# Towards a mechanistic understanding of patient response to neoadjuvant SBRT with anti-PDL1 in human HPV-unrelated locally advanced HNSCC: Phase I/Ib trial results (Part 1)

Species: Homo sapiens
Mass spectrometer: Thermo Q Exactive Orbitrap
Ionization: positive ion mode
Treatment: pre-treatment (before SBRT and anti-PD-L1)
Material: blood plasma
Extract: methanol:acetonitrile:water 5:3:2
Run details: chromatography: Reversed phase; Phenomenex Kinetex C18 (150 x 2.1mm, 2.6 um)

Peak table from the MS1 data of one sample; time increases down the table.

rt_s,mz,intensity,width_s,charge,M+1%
145,99.045,7.2e3,8,-,-
145,71.025,5.9e3,5,-,-
146,280.263,1.4e4,3,-,-
146,256.263,1.0e4,25,-,-
146,736.574,7.8e3,3,-,-
146,118.069,3.4e4,25,-,-
146,178.081,8.4e3,7,-,-
146,72.058,7.2e3,6,-,-
146,119.053,6.5e3,3,-,-
147,104.107,2.4e5,2,-,-
147,795.572,1.0e4,7,2,67
147,747.571,9.5e3,3,-,-
147,82.042,8.4e3,5,-,-
147,281.165,8.0e3,5,-,-
147,170.117,7.9e3,6,-,-
147,143.045,6.9e3,3,-,-
147,536.165,6.4e3,3,-,-
148,132.066,8.8e3,23,-,-
148,630.192,6.6e3,5,-,-
148,124.059,1.1e4,30,-,-
148,196.119,9.5e3,20,-,-
148,116.053,9.0e3,5,-,-
148,222.098,8.9e3,5,-,-
148,160.080,8.7e3,7,-,-
148,109.059,8.4e3,13,-,-
148,538.150,7.8e3,7,-,-
148,236.114,7.7e3,5,-,-
148,204.124,7.3e3,2,-,-
148,171.138,6.9e3,3,-,-
148,110.035,7.5e3,6,-,-
149,185.941,1.0e4,6,-,-
149,158.056,8.9e3,13,-,-
150,172.133,1.6e4,5,-,-
150,82.638,2.0e4,4,-,-
150,122.084,1.0e4,10,-,-
150,79.042,8.5e3,9,-,-
150,111.021,7.8e3,3,-,-
150,140.037,7.2e3,3,-,-
150,99.019,6.9e3,3,-,-
151,121.064,1.6e5,15,-,-
151,225.060,2.7e4,25,-,-
151,85.029,1.4e4,31,-,-
151,114.068,1.4e4,23,-,-
151,155.101,1.1e4,22,-,-
151,156.065,1.0e4,24,-,-
151,257.114,1.0e4,11,-,-
151,139.158,9.8e3,5,-,-
151,160.097,9.3e3,5,-,-
151,106.040,9.1e3,2,-,-
151,200.201,8.0e3,5,-,-
151,189.077,8.0e3,10,-,-
151,156.102,7.9e3,5,-,-
151,248.058,7.2e3,4,-,-
151,179.056,6.6e3,7,-,-
151,144.077,1.1e4,22,-,-
151,135.003,1.1e4,29,-,-
151,269.211,1.0e4,8,-,-
151,170.096,9.7e3,29,-,-
151,178.097,8.2e3,4,-,-
151,140.126,8.2e3,18,-,-
151,180.113,6.9e3,6,-,-
151,324.326,2.4e4,2,-,-
151,83.081,2.2e4,15,-,-
151,85.068,1.8e4,12,-,-
151,840.524,1.5e4,16,-,-
151,610.184,1.3e4,27,-,-
151,169.108,1.3e4,14,-,-
151,169.072,1.1e4,17,-,-
151,142.050,1.1e4,16,-,-
151,103.087,1.1e4,5,-,-
151,86.085,1.0e4,5,-,-
151,429.088,1.0e4,5,-,-
151,115.076,9.0e3,16,-,-
151,167.081,8.4e3,13,-,-
151,154.134,7.7e3,9,-,-
151,132.003,7.3e3,4,-,-
151,227.154,7.2e3,3,-,-
151,154.050,7.2e3,5,-,-
152,654.331,6.9e4,2,1,34
152,637.305,5.1e4,2,1,43
152,659.287,3.0e4,2,-,-
152,83.486,2.3e4,5,-,-
152,82.639,2.2e4,2,-,-
152,83.082,1.9e4,6,-,-
152,682.362,1.5e4,2,-,-
152,141.015,1.1e4,4,-,-
152,66.035,1.1e4,8,-,-
152,206.067,9.2e3,4,-,-
152,181.026,7.4e3,5,-,-
152,196.091,6.7e3,4,-,-
152,279.232,1.5e4,3,-,-
152,796.523,1.0e4,8,-,-
152,811.598,8.3e3,6,-,-
153,228.232,2.4e4,3,-,-
153,127.062,8.6e3,7,-,-
153,116.046,1.0e4,22,-,-
153,136.074,1.3e4,5,-,-
153,162.066,1.1e4,15,-,-
153,204.124,1.1e4,3,-,-
153,192.088,9.2e3,23,-,-
153,145.985,8.6e3,3,-,-
153,189.077,8.4e3,3,-,-
154,343.295,3.6e4,7,-,-
154,83.040,2.1e4,10,-,-
154,424.363,1.4e4,5,-,-
154,747.572,1.3e4,12,-,-
154,101.048,1.1e4,15,-,-
154,85.053,1.1e4,12,-,-
154,145.097,1.1e4,21,-,-
154,100.027,1.0e4,6,-,-
154,130.098,9.6e3,8,-,-
154,182.081,8.2e3,6,-,-
154,87.045,7.2e3,5,-,-
154,430.389,1.5e4,2,-,-
154,134.045,1.2e4,32,-,-
154,73.077,1.1e4,14,-,-
155,80.949,8.1e4,38,-,-
155,100.087,9.3e3,8,-,-
156,428.373,1.1e5,3,1,26
156,798.538,1.9e4,7,-,-
156,468.389,1.4e4,5,-,-
156,785.651,1.2e4,14,-,-
156,814.686,1.2e4,6,-,-
156,512.415,1.1e4,4,-,-
156,705.581,1.1e4,6,-,-
156,675.542,1.5e4,21,-,-
156,423.430,1.5e4,4,-,-
156,544.338,1.4e4,22,-,-
156,736.574,1.3e4,13,-,-
156,454.388,1.3e4,3,-,-
156,824.554,1.1e4,4,-,-
156,546.354,1.0e4,18,-,-
156,612.167,6.7e3,3,-,-
156,86.072,9.7e3,8,-,-
156,160.080,6.7e3,3,-,-
157,796.075,1.1e4,10,-,-
157,97.053,9.7e3,4,-,-
157,162.077,9.2e3,3,-,-
157,108.081,2.5e4,6,-,-
157,240.232,1.3e4,40,-,-
157,281.165,1.3e4,22,-,-
157,121.975,1.3e4,14,-,-
157,241.074,1.2e4,9,-,-
157,224.067,9.1e3,3,-,-
157,226.216,8.9e3,7,-,-
157,136.112,7.7e3,5,-,-
158,542.321,2.5e4,15,-,-
158,830.564,1.5e4,14,-,-
158,783.067,1.2e4,17,-,-
158,168.065,9.2e3,4,-,-
158,280.263,4.9e4,2,-,-
158,805.554,3.7e4,18,-,-
158,380.337,1.9e4,3,-,-
158,813.682,1.6e4,22,-,-
158,829.553,1.2e4,10,-,-
158,776.606,1.1e4,15,-,-
158,158.964,8.7e3,2,-,-
158,832.582,8.3e3,3,-,-
158,336.310,1.5e4,3,-,-
158,341.266,1.1e4,3,-,-
159,297.241,8.8e3,3,-,-
159,771.571,1.7e4,23,-,-
159,705.582,8.2e3,2,-,-
160,109.059,8.1e3,6,-,-
160,142.050,7.8e3,4,-,-
160,122.084,8.9e3,3,-,-
160,86.084,7.9e3,2,-,-
160,136.076,6.8e3,2,-,-
160,125.084,7.0e3,5,-,-
161,237.221,9.0e3,3,-,-
162,125.058,7.1e3,7,-,-
162,702.561,1.2e4,14,-,-
162,124.076,1.0e4,4,-,-
162,76.059,9.7e3,13,-,-
162,178.072,9.6e3,8,-,-
162,179.056,8.6e3,11,-,-
162,222.098,8.3e3,5,-,-
163,168.065,7.7e3,3,-,-
163,150.077,7.2e3,4,-,-
163,83.487,3.0e4,3,-,-
163,82.639,2.9e4,2,-,-
163,394.352,2.0e4,5,-,-
163,526.431,1.7e4,4,-,-
163,194.140,1.4e4,19,-,-
163,482.405,1.4e4,5,-,-
163,800.615,1.3e4,12,-,-
163,268.263,1.3e4,17,-,-
163,629.194,1.1e4,6,-,-
163,570.457,1.1e4,3,-,-
163,87.056,9.3e4,30,-,-
163,438.378,1.5e4,4,-,-
163,169.072,1.2e4,13,-,-
163,112.095,1.1e4,20,-,-
163,153.066,1.1e4,3,-,-
163,125.035,1.0e4,8,-,-
163,154.134,1.0e4,12,-,-
163,86.084,9.8e3,4,-,-
163,86.072,9.2e3,5,-,-
163,143.045,8.3e3,5,-,-
164,350.326,1.2e4,5,-,-
